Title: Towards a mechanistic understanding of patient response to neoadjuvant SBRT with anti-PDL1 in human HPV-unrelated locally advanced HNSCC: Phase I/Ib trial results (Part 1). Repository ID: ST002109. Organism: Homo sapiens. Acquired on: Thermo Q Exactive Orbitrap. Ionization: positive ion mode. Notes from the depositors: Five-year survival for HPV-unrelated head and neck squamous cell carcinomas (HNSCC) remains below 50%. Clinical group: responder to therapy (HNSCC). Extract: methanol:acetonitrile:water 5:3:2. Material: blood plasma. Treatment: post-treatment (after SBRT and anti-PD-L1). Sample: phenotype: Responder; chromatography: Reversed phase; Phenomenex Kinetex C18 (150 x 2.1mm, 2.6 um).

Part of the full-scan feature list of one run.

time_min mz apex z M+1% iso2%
1.72 185.128 5.7e5 - - -
1.72 101.060 5.6e5 - - -
1.72 195.123 4.1e5 - - -
1.72 205.097 1.6e7 1 12 -
1.72 188.070 1.5e7 1 12 -
1.72 818.866 5.5e6 1 25 3
1.72 166.123 2.8e6 1 13 -
1.72 148.112 1.6e6 1 9 -
1.72 129.055 9.4e5 - - -
1.72 223.063 9.3e5 - - -
1.72 136.062 7.3e5 - - -
1.72 239.149 7.0e5 1 12 -
1.72 792.886 6.1e5 - - -
1.72 146.060 5.8e5 - - -
1.72 554.175 5.2e5 1 58 -
1.72 367.892 5.2e5 - - -
1.72 111.044 4.8e5 - - -
1.72 628.194 4.1e5 1 54 39
1.72 159.092 4.0e5 - - -
1.72 463.130 4.0e5 1 32 -
1.72 261.144 3.9e5 - - -
1.73 179.118 6.6e6 1 11 -
1.73 122.097 2.7e6 1 8 -
1.73 209.138 5.5e5 - - -
1.73 203.620 4.8e5 - - -
1.73 111.040 4.9e5 - - -
1.73 169.086 4.1e5 - - -
1.74 246.170 2.5e6 1 13 -
1.74 227.175 8.6e5 1 12 -
1.74 344.228 8.5e5 1 13 -
1.74 253.164 7.1e5 - - -
1.74 505.907 7.1e5 - - -
1.74 113.060 6.2e5 - - -
1.74 167.013 5.5e5 - - -
1.74 123.081 4.7e5 - - -
1.74 158.118 4.1e5 - - -
1.74 182.985 3.9e5 - - -
1.74 175.079 3.9e5 - - -
1.75 207.149 2.5e7 1 13 1
1.75 102.034 1.6e6 - - -
1.75 247.144 1.2e6 1 15 -
1.75 154.990 7.1e5 - - -
1.75 94.046 6.4e5 - - -
1.75 388.254 5.1e5 - - -
1.75 111.021 4.4e5 - - -
1.75 338.150 4.2e6 1 21 -
1.76 432.186 1.7e6 1 21 4
1.76 486.864 4.7e5 - - -
1.76 130.159 4.7e5 - - -
1.76 223.154 4.0e5 - - -
1.77 265.118 9.2e6 1 14 -
1.77 129.102 1.9e6 - - -
1.77 287.100 8.6e5 - - -
1.77 276.123 5.3e5 - - -
1.77 235.180 2.9e7 1 15 1
1.77 290.138 2.1e7 1 17 2
1.77 139.075 1.8e6 1 9 -
1.77 130.050 1.7e6 1 6 -
1.77 243.134 1.1e6 1 14 -
1.77 86.097 5.5e5 - - -
1.77 340.259 4.4e5 - - -
1.78 187.096 1.4e8 1 10 1
1.78 205.107 1.8e7 1 10 1
1.78 227.089 1.4e7 1 11 -
1.78 129.055 7.4e6 1 6 1
1.78 111.044 4.2e6 1 7 -
1.78 147.065 3.0e6 - - -
1.78 101.060 3.0e6 1 5 -
1.78 222.133 2.0e6 - - -
1.78 83.050 9.8e5 - - -
1.78 169.086 8.7e5 - - -
1.78 212.118 5.7e5 - - -
1.78 163.057 5.3e5 - - -
1.78 241.203 4.5e5 - - -
1.78 224.080 4.4e5 - - -
1.78 243.063 4.4e5 - - -
1.78 84.058 4.1e5 - - -
1.79 251.175 7.7e5 - - -
1.80 138.055 8.3e5 - - -
1.82 155.118 5.4e5 - - -
1.82 114.092 2.5e7 1 7 -
1.82 416.191 1.8e7 1 22 3
1.82 430.171 1.5e7 1 19 3
1.82 363.143 4.5e6 1 21 3
1.82 395.133 4.4e6 1 21 3
1.82 381.154 4.3e6 1 20 3
1.82 177.127 3.3e6 1 14 -
1.82 205.122 2.8e6 1 14 -
1.82 159.117 2.6e6 1 13 -
1.82 421.147 2.1e6 1 20 -
1.82 191.107 2.0e6 1 14 -
1.82 219.102 1.7e6 1 15 -
1.82 435.126 1.5e6 1 20 12
1.82 122.097 1.4e6 1 9 -
1.82 223.133 1.1e6 - - -
1.82 286.201 1.1e6 1 15 -
1.82 221.128 9.6e5 - - -
1.82 399.165 6.3e5 1 20 -
1.82 163.075 4.6e5 - - -
1.83 308.164 3.1e6 1 24 -
1.83 84.081 1.9e6 1 7 -
1.83 87.081 1.6e6 - - -
1.83 110.020 1.3e6 - - -
1.83 141.070 8.7e5 - - -
1.83 117.070 7.1e5 - - -
1.83 122.547 5.9e5 - - -
1.83 111.021 5.7e5 - - -
1.83 218.211 4.0e5 - - -
1.83 245.138 3.6e6 1 13 -
1.83 285.131 2.0e6 1 13 -
1.83 180.102 1.3e6 - - -
1.83 308.207 1.0e6 - - -
1.83 104.107 8.1e5 - - -
1.83 280.175 5.3e5 - - -
1.84 263.149 2.2e6 1 12 -
1.84 322.180 7.4e5 1 19 -
1.84 326.085 6.2e5 - - -
1.84 177.091 5.5e5 - - -
1.85 128.107 5.0e6 1 8 -
1.85 310.201 2.1e6 1 18 -
1.85 69.071 6.3e5 - - -
1.85 83.050 2.9e6 1 6 -
1.85 288.217 5.1e5 - - -
1.86 215.128 2.0e8 1 12 -
1.86 233.138 1.4e8 1 12 1
1.86 255.120 6.0e7 1 12 1
1.86 129.055 3.0e7 1 7 1
1.86 147.065 2.3e7 1 7 1
1.86 250.165 1.5e7 1 13 1
1.86 111.044 1.3e7 1 5 -
1.86 197.117 9.8e6 1 11 -
1.86 101.060 9.1e6 1 5 -
1.86 278.196 5.0e6 1 16 -
1.86 256.154 3.8e6 1 13 -
1.86 487.251 3.2e6 1 22 3
1.86 271.094 2.4e6 1 10 7
1.86 105.091 2.1e6 1 7 -
1.86 522.355 1.5e6 - - -
1.86 179.106 1.1e6 1 14 -
1.86 69.071 1.1e6 - - -
1.86 177.073 9.8e5 2 16 -
1.86 153.091 9.3e5 1 11 -
1.86 252.112 8.4e5 2 25 -
1.86 142.086 6.2e5 - - -
1.86 509.233 5.9e5 1 21 -
1.86 519.188 5.5e5 - - -
1.86 465.269 5.2e5 - - -
1.86 503.215 5.1e5 - - -
1.86 170.081 4.9e5 - - -
1.86 239.146 4.6e5 - - -
1.86 151.112 4.4e5 - - -
1.87 568.339 4.2e5 1 35 -
1.87 187.096 1.3e7 1 9 1
1.87 350.180 1.0e7 1 18 2
1.87 333.154 4.6e6 1 16 3
1.87 355.136 4.5e6 1 16 -
1.87 205.107 7.3e5 - - -
1.87 275.101 6.9e5 - - -
1.87 315.143 4.7e5 - - -
1.88 253.120 8.4e6 1 12 -
1.88 167.047 1.6e6 1 6 -
1.89 298.177 1.5e6 1 11 -
1.89 213.196 9.5e5 1 11 -
1.89 84.058 9.5e5 - - -
1.89 314.232 7.1e5 1 21 -
1.89 585.270 5.4e5 1 35 -
1.90 254.138 4.7e7 1 14 1
1.90 219.101 6.9e6 1 14 -
1.90 191.106 5.6e6 1 13 -
1.90 74.097 3.2e6 1 7 -
1.90 259.094 1.9e6 1 15 4
1.90 494.324 1.4e6 1 27 -
1.90 163.075 1.3e6 - - -
1.90 273.169 1.3e6 1 14 -
1.90 114.074 1.1e6 1 6 -
1.90 282.170 1.0e6 1 19 -
1.90 473.217 9.0e5 1 28 -
1.90 222.149 8.4e5 - - -
1.90 229.143 6.3e5 - - -
1.90 117.070 5.2e5 - - -
1.90 275.068 5.1e5 - - -
1.90 523.359 4.5e5 - - -
1.90 252.123 4.5e5 - - -
1.90 145.101 4.5e5 - - -
1.90 163.133 4.3e5 - - -
1.91 413.178 2.4e6 1 18 -
1.91 391.196 1.2e6 1 17 -
1.91 441.227 9.7e5 1 32 -
1.91 240.159 1.0e7 1 14 1
1.91 205.122 9.8e6 1 14 -
1.91 408.222 5.2e6 1 20 3
1.91 373.185 3.5e6 1 21 4
1.91 159.117 3.4e6 1 13 -
1.91 520.339 2.1e6 1 30 -
1.91 122.097 1.6e6 1 10 -
1.91 704.577 1.6e6 1 26 6
1.91 459.237 1.0e6 1 32 -
1.91 445.258 8.3e5 1 29 -
1.91 545.343 7.1e5 - - -
1.91 427.247 6.1e5 1 30 -
1.92 383.167 8.0e6 1 17 3
1.92 177.127 4.9e6 1 12 -
1.92 406.243 3.7e6 1 21 -
1.92 223.133 8.9e5 1 12 -
1.92 316.248 8.4e5 1 18 -
1.92 183.078 7.2e5 - - -
1.92 701.558 6.0e5 - - -
1.92 399.141 5.5e5 1 27 -
1.93 361.185 2.8e7 1 18 3
1.93 378.212 2.3e7 1 19 3
1.93 343.175 7.8e6 1 19 3
1.93 278.190 5.7e5 1 20 -
1.93 83.061 1.2e8 1 5 -
1.93 97.077 1.4e6 1 7 -
1.93 104.107 9.1e5 - - -
1.93 101.071 5.6e5 - - -
1.95 703.574 3.5e6 - - -
1.95 292.206 2.1e6 1 22 2
1.95 184.073 1.2e6 1 6 -
1.95 169.086 1.2e6 1 10 -
1.95 241.227 9.0e5 1 17 -
1.95 247.144 5.0e5 1 16 -
1.95 775.603 3.9e5 - - -
1.95 436.254 7.6e6 1 22 4
1.95 401.217 5.5e6 1 21 4
1.95 441.209 3.2e6 1 22 4
1.95 274.274 7.8e5 1 19 -
1.97 496.339 1.8e7 1 27 5
1.97 758.568 8.1e6 1 47 -
1.97 524.371 7.9e6 1 30 5
1.97 760.583 5.4e6 1 48 12
1.97 782.568 3.1e6 1 51 -
1.97 786.599 2.9e6 1 49 17
1.97 464.285 2.8e6 1 26 4
1.97 419.227 2.8e6 1 23 4
1.97 544.339 2.5e6 - - -
1.97 808.583 7.9e5 1 43 -
1.97 734.568 7.9e5 1 45 12
1.97 774.600 7.5e5 - - -
1.97 186.131 6.1e5 - - -
1.97 748.584 5.8e5 1 41 16
1.97 343.285 5.0e5 2 47 -
1.97 257.174 4.5e5 1 16 -
1.97 518.321 3.9e5 - - -
1.98 784.583 2.0e6 1 45 -
1.98 564.301 1.2e6 1 30 -
1.98 400.196 9.7e5 - - -
1.98 806.568 7.6e5 1 59 -
1.98 104.107 5.8e5 - - -
2.00 547.274 5.5e5 - - -
2.03 447.258 6.6e5 1 27 6
2.03 313.237 4.7e5 - - -
2.03 592.332 1.6e6 1 33 8
2.03 104.107 6.5e5 - - -
2.03 228.196 4.7e5 1 14 -
2.04 223.063 1.1e6 1 3 8
2.04 575.305 1.0e6 1 30 8
2.06 597.287 4.2e5 - - -
2.10 158.154 5.2e5 1 10 -
2.12 415.211 4.0e5 - - -
2.14 197.165 5.4e5 1 12 -
2.26 446.274 9.4e5 1 25 4
2.26 451.230 5.0e5 1 25 5
2.31 632.364 5.8e5 1 33 8
2.31 637.319 5.3e5 1 38 7
2.36 100.040 1.7e6 1 5 -
2.36 117.066 9.1e5 - - -
2.42 665.350 4.8e5 1 36 9
2.60 338.341 1.5e6 1 23 3
2.62 104.107 4.4e5 - - -
2.79 104.108 6.3e5 - - -
3.10 104.107 8.8e5 - - -
3.10 74.097 4.4e5 - - -
3.25 140.082 1.3e7 1 7 -
3.26 84.045 4.4e5 1 7 -
3.34 104.108 4.8e5 - - -
3.35 84.045 4.4e5 - - -
3.49 76.040 2.5e6 - - -
3.49 101.071 2.4e6 1 5 -
3.49 74.061 1.1e6 - - -
3.49 75.056 8.2e5 - - -
3.49 115.051 4.1e5 - - -
3.50 85.077 2.2e6 - - -
3.50 97.077 1.1e6 - - -
3.50 110.072 1.1e6 - - -
3.50 69.046 4.6e5 1 5 -
3.53 84.064 1.7e6 - - -
3.53 136.087 1.0e6 - - -
3.53 149.082 4.9e5 - - -
3.57 111.092 6.3e5 - - -
3.57 126.103 6.0e5 - - -
3.60 112.087 5.7e5 - - -
3.60 87.092 5.4e5 - - -
3.61 83.061 3.4e7 - - -
3.61 179.093 4.1e6 1 9 -
3.61 124.051 1.8e6 - - -
3.61 98.072 1.7e6 - - -
3.61 138.066 1.4e6 1 7 -
3.61 137.082 8.5e5 - - -
3.61 68.050 7.8e5 - - -
3.61 108.056 7.1e5 1 6 -
3.61 152.082 7.0e5 - - -
3.61 121.064 6.4e5 - - -
3.61 166.098 6.1e5 1 9 5
3.61 148.087 5.1e5 - - -
3.61 371.101 5.0e5 1 26 -
3.61 160.074 4.4e5 - - -
3.61 134.071 4.1e5 1 10 5
3.61 123.056 4.1e5 - - -
3.66 81.045 8.8e6 1 5 -
3.66 113.071 5.3e6 - - -
3.66 100.064 5.2e6 1 4 -
3.66 99.056 5.2e6 1 4 -
3.66 85.040 5.1e6 - - -
3.66 124.087 4.6e6 - - -
3.66 163.098 3.2e6 - - -
3.66 122.072 3.0e6 1 6 -
3.66 72.069 2.7e6 1 4 -
3.66 71.061 2.0e6 1 5 -
3.66 84.082 1.7e6 1 7 -
3.66 95.061 1.5e6 - - -
3.66 161.082 1.0e6 - - -
3.66 72.045 8.2e5 1 4 22
3.66 120.056 8.1e5 1 7 9
3.66 96.056 7.2e5 1 6 -
3.66 135.079 5.6e5 - - -
3.66 154.098 4.8e5 - - -
3.66 125.071 4.4e5 1 7 -
3.66 96.069 4.0e5 - - -
3.74 110.020 6.5e5 - - -
3.78 144.982 1.7e6 1 5 44
3.78 105.043 5.0e5 - - -
3.79 122.547 1.0e7 - - -
3.79 94.046 6.8e6 1 1 -
3.79 223.988 4.0e6 1 3 3
3.79 184.986 3.3e6 1 5 38
3.79 167.013 3.2e6 1 5 -
3.79 786.600 2.2e6 1 45 20
3.79 205.017 1.8e6 1 8 95
3.79 226.012 1.3e6 - - -
3.79 114.559 1.0e6 - - -
3.79 151.035 9.3e5 - - -
3.79 94.546 8.8e5 - - -
3.79 279.647 7.9e5 - - -
3.79 208.039 6.8e5 - - -
3.79 774.600 6.5e5 1 49 -
3.79 808.584 6.3e5 1 49 -
3.79 133.033 6.0e5 - - -
3.79 398.762 5.9e5 2 53 -
3.79 94.547 5.2e5 - - -
3.79 228.007 4.7e5 - - -
3.79 185.983 4.1e5 - - -
3.80 102.034 1.8e7 - - -
3.80 131.534 1.5e7 - - -
3.80 139.988 6.5e6 1 4 38
3.80 132.531 5.9e6 - - -
3.80 758.569 5.7e6 1 44 -
3.80 760.584 3.9e6 1 47 11
3.80 111.520 3.3e6 - - -
3.80 181.014 3.0e6 1 7 41
3.80 782.569 2.2e6 1 55 -
3.80 139.018 2.0e6 - - -
3.80 111.522 1.9e6 - - -
3.80 132.035 1.6e6 - - -
3.80 102.536 1.5e6 - - -
3.80 784.584 1.5e6 1 39 -
3.80 113.017 1.3e6 - - -
3.80 123.041 1.2e6 - - -
3.80 123.049 1.1e6 - - -
3.80 95.045 8.5e5 - - -
3.80 164.067 7.6e5 1 11 15
3.80 209.013 7.2e5 - - -
3.80 133.530 7.1e5 - - -
3.80 215.984 6.4e5 - - -
3.80 406.748 6.1e5 - - -
3.80 178.991 5.9e5 - - -
3.80 734.569 5.8e5 1 39 -
3.80 97.992 5.8e5 - - -
3.80 73.533 5.7e5 - - -
3.80 806.569 5.4e5 1 55 -
3.80 163.991 5.0e5 - - -
3.80 174.957 4.8e5 - - -
3.80 748.585 3.9e5 1 51 -
3.80 111.021 2.4e7 - - -
3.80 112.018 9.3e6 - - -
3.80 81.521 2.3e6 - - -
3.80 109.522 2.3e6 - - -
3.80 90.508 2.2e6 - - -
3.80 130.522 1.6e6 - - -
3.80 108.023 1.4e6 - - -
3.80 91.505 9.9e5 - - -
3.80 112.520 7.2e5 - - -
3.81 703.574 2.2e6 1 44 12
3.81 184.073 9.8e5 - - -
3.81 84.058 5.2e5 - - -
3.82 520.340 7.0e6 1 29 -
3.82 496.340 1.2e6 1 27 -
3.82 288.633 6.6e5 2 32 -
3.83 140.951 4.7e5 - - -
3.83 287.633 8.7e5 2 35 -
